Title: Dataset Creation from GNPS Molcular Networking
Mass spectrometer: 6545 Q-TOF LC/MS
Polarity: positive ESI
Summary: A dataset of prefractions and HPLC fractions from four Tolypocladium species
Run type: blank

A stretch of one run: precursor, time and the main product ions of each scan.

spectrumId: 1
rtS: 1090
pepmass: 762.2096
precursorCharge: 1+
mzs: [355.0695,281.0500,371.0988,429.0894,372.1020,357.0651,297.0810,489.0540,503.1047,282.0507,430.0890,504.1064,341.0158,506.0858,431.0840,375.0955,221.0826,373.1013]
intensities: [100,80,75,61,38,23,23,22,20,19,15,14,13,12,12,11,11,11]

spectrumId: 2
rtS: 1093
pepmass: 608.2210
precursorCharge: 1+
mzs: [277.1107,371.1003,278.1133,207.0322,279.1103,372.0990,281.0485,355.0674,221.1029,373.0998,422.1158,133.0868,357.0657,222.1059,203.0898,352.1290,353.2153,356.0679]
intensities: [100,30,23,18,16,16,13,13,9,8,7,6,5,5,5,4,4,4]

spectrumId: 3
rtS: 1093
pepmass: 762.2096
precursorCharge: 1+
mzs: [355.0689,429.0868,371.1000,281.0500,503.1068,372.1025,223.0643,445.1219,357.0677,430.0911,505.0982,504.1069,373.0960,490.0532,149.0434,447.1166,431.0882,506.1029]
intensities: [100,92,89,66,61,60,55,49,48,40,35,30,25,25,23,21,21,18]

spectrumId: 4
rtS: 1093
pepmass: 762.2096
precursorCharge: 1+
mzs: [355.0681,73.0469,281.0500,341.0158,147.0652,356.0685,266.9991,268.0013,400.9825,357.0733,429.0869,208.0330,148.0658,489.0543,282.0544,342.0181,401.9849,269.9944]
intensities: [100,96,84,62,38,33,29,20,14,14,13,10,10,9,9,8,8,7]

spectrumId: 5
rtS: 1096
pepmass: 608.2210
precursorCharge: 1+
mzs: [277.1105,371.1024,278.1128,355.0679,279.1085,133.0863,372.0996,207.0316,356.0699,281.0472,386.9687,208.0368,358.0711,205.0863,357.0692,102.0613,374.0969,592.3583]
intensities: [100,31,23,18,15,12,11,11,11,10,8,7,7,7,7,6,5,5]

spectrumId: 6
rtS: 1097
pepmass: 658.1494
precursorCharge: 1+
mzs: [281.0522,355.0705,341.0188,415.0341,341.0547,147.0646,223.0635,356.0704,371.1012,342.0543,460.9510,416.0352,221.0826,73.0470,343.0517,357.0656,165.1277,431.0879]
intensities: [100,75,71,69,65,50,47,44,40,39,23,22,21,20,19,19,17,16]

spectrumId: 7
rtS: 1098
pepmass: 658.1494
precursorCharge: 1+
mzs: [355.0695,415.0361,281.0513,223.0626,297.0807,341.0541,460.9478,341.0169,343.0452,282.0511,342.0534,221.0859,224.0647,371.1011,356.0682,549.0256,147.0663,373.0998]
intensities: [100,89,81,64,63,48,27,26,26,25,25,24,22,21,20,17,17,17]

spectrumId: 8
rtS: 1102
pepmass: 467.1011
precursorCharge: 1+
mzs: [467.1013,309.1303,177.1303,177.1085,323.1308,236.2020]
intensities: [100,2,2,2,1,1]

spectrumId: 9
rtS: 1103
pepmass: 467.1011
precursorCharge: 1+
mzs: [467.1017,240.2299,375.1089,133.0856,355.0790,118.1194]
intensities: [100,1,1,1,1,1]

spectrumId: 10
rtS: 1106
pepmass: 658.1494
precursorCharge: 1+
mzs: [355.0688,281.0503,415.0352,73.0470,147.0652,341.0543,297.0815,356.0698,357.0699,282.0519,371.0995,326.9640,223.0650,224.0623,416.0374,658.1493,342.0176,328.9631]
intensities: [100,84,46,42,39,35,33,32,25,24,23,23,20,18,17,16,16,15]

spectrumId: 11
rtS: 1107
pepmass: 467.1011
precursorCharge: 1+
mzs: [467.1009,313.8538,89.0595,406.3574,411.1201]
intensities: [100,2,1,1,1]

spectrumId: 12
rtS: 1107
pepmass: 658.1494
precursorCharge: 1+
mzs: [355.0702,281.0506,223.0633,341.0530,282.0517,357.0677,356.0698,341.0157,416.0371,415.0387,221.0827,549.0167,297.0810,344.0549,372.1003,283.0486,343.0538,474.9996]
intensities: [100,55,50,49,37,37,29,27,27,24,22,20,19,18,17,16,16,15]

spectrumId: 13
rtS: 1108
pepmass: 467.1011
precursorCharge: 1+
mzs: [467.1021,331.2260,346.0168,267.0852,355.0863,451.3186]
intensities: [100,1,1,1,1,1]

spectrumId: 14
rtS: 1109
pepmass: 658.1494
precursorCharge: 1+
mzs: [281.0488,297.0811,355.0698,415.0356,341.0538,371.0971,357.0673,416.0352,357.0850,221.0876,342.0214,283.0492,341.0177,282.0512,223.0654,343.0158,342.0499,147.0657]
intensities: [100,95,88,61,54,52,46,37,31,30,29,28,26,25,23,23,22,21]

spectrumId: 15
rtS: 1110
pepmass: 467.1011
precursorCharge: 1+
mzs: [467.1010,57.0700,377.1347,240.2304,450.0900,355.0784,450.1146,296.0081,371.2254]
intensities: [100,4,4,3,3,2,2,1,1]

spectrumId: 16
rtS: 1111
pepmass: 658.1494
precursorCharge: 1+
mzs: [281.0493,355.0678,475.0014,356.0683,326.9642,341.0183,415.0397,357.0684,371.0996,341.0558,342.0511,343.0551,282.0524,223.0619,373.0983,267.0343,297.0804,358.0641]
intensities: [100,97,94,88,69,67,66,60,56,56,50,47,46,42,40,38,37,36]

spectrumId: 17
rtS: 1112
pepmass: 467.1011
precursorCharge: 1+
mzs: [467.1009,89.0597,147.1156,214.1776,329.1686,87.0456,295.1682,346.0145]
intensities: [100,9,4,4,2,1,1,1]

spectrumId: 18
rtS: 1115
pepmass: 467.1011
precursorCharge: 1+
mzs: [467.1011,89.0591,196.1335,451.3615,213.1592,233.0778]
intensities: [100,14,7,4,4,3]

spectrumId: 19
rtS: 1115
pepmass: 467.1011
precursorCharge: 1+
mzs: [145.0660,312.9490,255.1969,230.2479]
intensities: [100,89,46,38]

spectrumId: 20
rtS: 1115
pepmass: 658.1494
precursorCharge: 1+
mzs: [281.0504,355.0675,341.0537,357.0645,415.0319,223.0653,417.0318,372.0970,342.0557,225.0589,549.0165,401.0161,224.0657,282.0565,591.9047,341.0157,149.0627,356.0721]
intensities: [100,86,72,71,39,36,34,34,28,27,26,26,26,24,21,21,20,19]

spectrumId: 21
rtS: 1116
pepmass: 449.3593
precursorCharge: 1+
mzs: [449.3582,133.0841,402.9575,404.1855,371.2758,73.0463,135.1413,386.9697,355.0955,346.3847,337.7332,407.3842]
intensities: [100,13,9,9,5,5,3,3,2,2,2,1]

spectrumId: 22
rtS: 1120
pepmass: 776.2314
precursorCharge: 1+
mzs: [73.0468,355.0688,281.0498,341.0168,357.0660,266.9977,147.0655,223.0644,282.0505,267.9977,371.1007,207.0323,356.0698,184.0714,342.0198,429.0941,343.0112,268.9961]
intensities: [100,83,79,55,43,37,34,29,26,25,25,25,24,23,20,20,16,13]

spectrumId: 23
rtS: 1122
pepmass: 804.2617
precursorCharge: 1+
mzs: [804.2541,141.1129,372.0941,184.0857,371.0990,534.8820,389.1103,504.0958,298.0867,356.0680,638.3395,703.0972,520.1394,711.4447,373.0928,725.4719,445.1225,503.7085]
intensities: [100,64,58,45,36,36,31,30,25,22,20,18,13,13,13,12,12,9]

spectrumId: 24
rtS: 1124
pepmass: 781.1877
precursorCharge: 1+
mzs: [781.1871,373.0965,359.0712,449.1123,375.0910,506.1062,737.5388,358.0650,434.0778,223.0642,372.1053,286.0446,433.0809,431.0906,298.0825,597.5198,696.3804,224.0636]
intensities: [100,5,3,3,3,3,3,3,3,3,3,2,2,2,2,2,2,1]

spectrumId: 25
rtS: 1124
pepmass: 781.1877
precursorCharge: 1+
mzs: [73.0472,74.0468,147.0651,208.0300,268.9935,281.0487,283.0530,285.1850,462.9449,211.0255,266.9951,635.4080,268.0013,434.9088,169.0760,57.0693,345.0135,168.0743]
intensities: [100,39,28,28,28,27,25,23,23,20,18,16,16,15,14,14,13,13]

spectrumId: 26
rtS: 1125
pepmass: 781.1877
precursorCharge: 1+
mzs: [781.1910,431.0889,374.1048,450.1262,447.1126,509.1010,702.3906,357.0691,163.1132,449.1178,373.0989,573.3521,448.1152,73.0465,284.0504,507.1181,434.0870,375.1006]
intensities: [100,5,4,3,3,3,2,2,2,2,2,2,2,2,2,2,2,2]

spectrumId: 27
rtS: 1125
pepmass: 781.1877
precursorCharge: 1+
mzs: [781.1917,73.0480,355.0708,359.0664,357.0692,74.0480,224.0643,155.0550,73.0297,356.0698,281.0500,349.1869,283.0501,344.0208,433.0895,358.0745,422.1757,467.7458]
intensities: [100,22,9,8,8,7,6,6,6,6,5,4,4,4,4,4,3,3]

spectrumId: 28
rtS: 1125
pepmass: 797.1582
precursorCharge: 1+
mzs: [184.0729,205.0870,432.9232,57.0347,484.1965,185.0788,701.3973,73.0471,55.0556,403.9812]
intensities: [100,52,42,42,33,25,24,21,10,10]

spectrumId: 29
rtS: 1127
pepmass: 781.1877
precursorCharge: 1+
mzs: [781.1867,73.0470,168.0788,148.0649,223.0597,177.1118,57.0678,283.0549,356.0691,373.1803,343.0154,386.9620,342.0143,423.1925,281.0527,299.0769,358.0685,227.0591]
intensities: [100,16,9,8,7,6,6,6,5,4,4,3,3,3,3,3,3,3]

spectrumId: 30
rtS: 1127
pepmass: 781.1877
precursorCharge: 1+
mzs: [73.0472,75.0440,285.0497,267.9950,224.0677,282.0545,74.0469,268.0176,271.0002,341.0180,252.9819,239.0129,271.9917,284.0498,208.0332,347.0054,281.0463,346.0158]
intensities: [100,51,31,23,22,20,19,17,16,16,16,15,14,14,13,13,12,12]

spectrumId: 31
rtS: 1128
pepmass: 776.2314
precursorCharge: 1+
mzs: [355.0691,73.0471,341.0172,281.0507,266.9982,356.0709,223.0634,342.0167,282.0509,147.0655,357.0670,207.0319,343.0139,224.0640,429.0909,358.0679,371.0998,268.0003]
intensities: [100,68,64,47,35,31,30,22,18,17,15,14,9,9,9,8,8,7]

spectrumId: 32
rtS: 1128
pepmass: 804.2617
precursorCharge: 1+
mzs: [804.2592,445.1161,221.0826,360.0592,343.0505,282.0489,446.1203,184.0701,585.4890,446.0102,297.0792,581.9573,355.0590,357.0742,797.9255,741.1860,467.4170,372.1016]
intensities: [100,86,66,28,24,24,20,20,18,16,15,15,15,14,12,11,11,10]

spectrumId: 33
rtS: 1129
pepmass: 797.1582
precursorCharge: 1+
mzs: [797.1602,614.5587,613.5518,184.0737,153.0500,281.0520,599.2490,780.5103,792.4479,673.3524,184.0985]
intensities: [100,16,16,14,10,8,7,6,5,5,1]

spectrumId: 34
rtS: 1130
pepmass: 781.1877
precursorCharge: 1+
mzs: [781.1843,149.0630,168.0786,133.0863,358.0640,359.0641,223.0624,765.8438,357.0710,150.0467,283.0454,360.0697,225.0629,344.0211,372.0998,417.0314,432.1032,763.4402]
intensities: [100,6,6,5,4,4,4,3,3,3,3,3,2,2,2,2,2,2]

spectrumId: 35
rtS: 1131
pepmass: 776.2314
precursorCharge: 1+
mzs: [355.0695,341.0174,73.0472,281.0510,266.9983,223.0617,356.0712,342.0169,282.0511,357.0651,147.0653,343.0161,268.0001,268.9971,224.0634,207.0314,326.9639,74.0479]
intensities: [100,61,59,49,33,29,27,23,21,18,18,14,12,10,10,10,9,9]

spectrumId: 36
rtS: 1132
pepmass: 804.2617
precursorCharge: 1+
mzs: [184.0716,57.0713,797.4446,544.1091,193.0307,73.0460,268.0001,341.0168,326.9632]
intensities: [100,36,15,11,11,10,6,6,5]

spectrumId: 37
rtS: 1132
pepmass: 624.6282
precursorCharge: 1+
mzs: [624.6261,311.2937,475.0014,184.0718,537.9641,360.2446,520.9650,579.5543,221.0867,581.5388]
intensities: [100,34,13,13,7,6,6,5,3,2]

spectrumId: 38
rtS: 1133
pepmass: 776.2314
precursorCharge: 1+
mzs: [371.1010,445.1184,429.0888,355.0689,223.0626,372.1006,281.0508,447.1174,446.1195,373.1002,503.1073,297.0804,430.0902,504.1100,356.0692,282.0503,341.0179,184.0729]
intensities: [100,58,50,43,31,29,25,24,23,21,19,15,13,13,12,11,10,10]

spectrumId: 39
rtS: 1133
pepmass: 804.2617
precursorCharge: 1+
mzs: [184.0714,149.1087,386.9725,531.3297,223.0601,777.3771,400.9863,668.3452,114.8625,357.0464,407.1907,686.6821,555.9405,597.4502]
intensities: [100,58,31,27,26,21,16,16,14,14,13,13,7,4]

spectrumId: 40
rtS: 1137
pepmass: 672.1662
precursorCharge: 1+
mzs: [355.0692,356.0728,371.0991,73.0467,281.0511,415.0688,223.0618,341.0518,429.0899,357.0674,299.0827,415.0330,297.0857,357.0857,283.0478,672.1641,326.9705,225.0686]
intensities: [100,49,42,32,31,28,28,27,27,23,19,17,16,15,14,13,13,13]

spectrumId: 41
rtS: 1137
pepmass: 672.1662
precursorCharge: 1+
mzs: [73.0471,281.0513,207.0316,266.9977,223.0628,355.0707,326.9648,147.0649,356.0675,282.0481,341.0176,283.0487,224.0626,462.9444,75.0432,268.9765,342.0175,460.9552]
intensities: [100,53,40,33,25,19,14,12,10,9,9,9,9,8,7,7,7,6]

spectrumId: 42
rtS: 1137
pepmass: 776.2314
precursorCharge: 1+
mzs: [355.0688,73.0468,282.0511,266.9973,342.0197,184.0720,281.0488,223.0643,268.0001,341.0158,74.0453,89.0580,221.0845,147.0631,669.9482,149.0436,356.0741,268.9918]
intensities: [100,77,42,41,41,33,31,27,23,22,22,16,15,14,14,13,12,12]

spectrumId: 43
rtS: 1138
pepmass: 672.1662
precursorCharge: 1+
mzs: [355.0695,415.0362,281.0514,357.0711,356.0686,221.0834,297.0822,341.0164,672.1655,341.0532,342.0148,371.1012,417.0387,298.0873,416.0694,415.0758,324.9872,416.0379]
intensities: [100,49,37,32,31,29,23,22,20,17,13,12,11,9,9,9,8,6]

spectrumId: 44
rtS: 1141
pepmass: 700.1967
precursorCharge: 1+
mzs: [85.1008,73.0479,341.0156,289.8405,136.0364,326.9656,265.0162,255.2142,106.0015,520.9572,149.8551]
intensities: [100,71,37,34,31,23,22,21,18,16,6]

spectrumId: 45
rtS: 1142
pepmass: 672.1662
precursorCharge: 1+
mzs: [355.0691,356.0707,281.0502,223.0636,371.1003,357.0678,297.0834,415.0367,341.0180,672.1650,429.0884,282.0520,221.0828,341.0533,73.0468,415.0695,417.0340,224.0636]
intensities: [100,38,32,25,22,17,17,16,15,11,10,10,10,9,9,9,8,8]

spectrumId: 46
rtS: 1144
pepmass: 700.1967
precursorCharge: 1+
mzs: [700.2006,357.0707,520.9501,461.9511,416.0819,371.0605,147.0643,415.0318,341.2688,626.0957,355.0677,653.1389,656.1249,637.0906,415.6629,372.0973,343.0545,611.9955]
intensities: [100,34,31,29,23,22,22,21,19,19,19,18,13,11,10,9,9,6]

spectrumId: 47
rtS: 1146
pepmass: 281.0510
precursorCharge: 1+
mzs: [281.0504,265.0183,73.0462,89.0608,248.9860,266.0232,208.1677,51.9399,266.9998,99.0428,249.9912,250.9807,141.9354]
intensities: [100,27,13,13,13,12,5,5,4,3,2,2,1]

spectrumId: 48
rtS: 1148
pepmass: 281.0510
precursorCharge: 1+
mzs: [73.0472,133.0136,190.9999,179.0007,189.0208,177.9876,74.0452,206.0131,176.9836,138.0134,202.9979,164.9801,194.9927,209.0795,148.9533,174.9717,121.0135,118.9958]
intensities: [100,68,63,37,34,27,24,23,23,19,18,15,13,13,12,12,11,11]

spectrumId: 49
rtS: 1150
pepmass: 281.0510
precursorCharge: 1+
mzs: [281.0526,265.0212,89.0607,85.1041,266.0195,207.0321,73.0475,267.0192,248.9922,266.0371,242.1041,267.9945,85.1216,204.0579]
intensities: [100,31,12,11,8,6,5,5,4,4,3,3,2,1]

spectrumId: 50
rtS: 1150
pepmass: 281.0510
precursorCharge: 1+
mzs: [73.0476,118.9980,191.0014,179.0010,109.0660,194.1011,186.9691,122.0130,203.0020,163.9688,107.0606,160.9923,177.9841,69.0326,135.0300]
intensities: [100,30,29,25,17,17,16,11,10,9,6,6,6,5,4]

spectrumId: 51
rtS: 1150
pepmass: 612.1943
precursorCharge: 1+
mzs: [371.1038,281.0514,356.0714,223.0652,73.0478,355.0716,357.0702,432.9958,372.1055,373.1064,282.0527,447.9759,341.0164,446.9722,358.0691,283.0667,429.0911,117.0922]
intensities: [100,83,66,59,52,48,39,39,38,32,29,23,23,22,21,17,17,14]

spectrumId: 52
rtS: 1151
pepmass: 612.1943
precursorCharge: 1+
mzs: [355.0694,371.0996,446.9729,372.1005,281.0500,356.0679,223.0634,297.0813,429.0871,447.9738,448.9730,73.0475,282.0513,209.0481,432.9925,357.0672,147.0655,341.0176]
intensities: [100,88,60,52,48,37,34,31,29,27,27,26,26,24,24,15,14,14]

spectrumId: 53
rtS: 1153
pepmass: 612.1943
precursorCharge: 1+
mzs: [371.1005,281.0511,446.9729,447.9717,373.0994,356.0700,372.0996,355.0681,357.0655,297.0809,223.0623,432.9916,433.9856,448.9701,282.0469,190.9968,429.0883,373.9534]
intensities: [100,54,46,37,30,29,28,28,27,23,22,18,17,15,13,12,12,12]

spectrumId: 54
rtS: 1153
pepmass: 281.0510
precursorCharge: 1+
mzs: [265.0176,281.0508,248.9862,73.0469,266.0177,109.0652,90.0562,267.0139,208.1338]
intensities: [100,95,37,19,16,12,11,8,6]

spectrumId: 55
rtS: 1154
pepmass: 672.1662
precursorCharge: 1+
mzs: [281.0511,73.0470,207.0321,223.0632,355.0689,266.9984,341.0175,282.0513,356.0705,283.0478,147.0652,326.9660,74.0486,357.0667,342.0173,268.0000,221.0834,341.0524]
intensities: [100,98,48,46,40,40,31,29,20,18,18,14,11,10,10,9,8,8]

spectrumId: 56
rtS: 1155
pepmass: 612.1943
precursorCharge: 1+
mzs: [355.0682,281.0500,371.1014,448.9678,429.0859,223.0620,446.9710,356.0728,372.1018,282.0521,432.9923,430.0887,447.9736,73.0464,435.9888,266.9999,460.9497,357.0694]
intensities: [100,92,87,63,61,56,40,39,34,27,26,23,21,21,19,19,19,18]

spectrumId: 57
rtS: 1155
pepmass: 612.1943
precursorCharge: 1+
mzs: [73.0471,281.0506,266.9989,74.0477,355.0703,282.0494,356.0682,223.0627,283.0438,341.0162,386.9688,372.9512,357.0666,208.0326,207.0324,267.9987,59.0315]
intensities: [100,30,24,16,10,9,8,6,6,5,5,5,5,4,4,4,4]

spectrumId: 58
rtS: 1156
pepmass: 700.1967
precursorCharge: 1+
mzs: [282.0495,89.0587,87.0457,475.0034,57.0677,356.0680,229.1440,401.9904,80.9505,177.1136,193.0506,619.2712,535.6297,303.9109]
intensities: [100,84,56,54,46,43,43,34,29,20,19,17,8,4]

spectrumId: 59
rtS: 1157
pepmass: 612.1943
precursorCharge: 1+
mzs: [355.0702,446.9724,447.9726,371.0995,282.0513,281.0508,432.9909,448.9682,223.0618,430.0893,357.0698,297.0806,209.0468,429.0865,221.0833,73.0461,433.9911,358.0674]
intensities: [100,48,47,44,40,36,30,28,27,26,26,24,24,23,19,16,15,14]

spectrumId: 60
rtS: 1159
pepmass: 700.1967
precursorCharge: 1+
mzs: [700.2005,57.0710,489.0096,549.0560,373.0854,676.1197,551.0261,549.0129,613.4479]
intensities: [100,73,53,32,26,26,23,22,16]
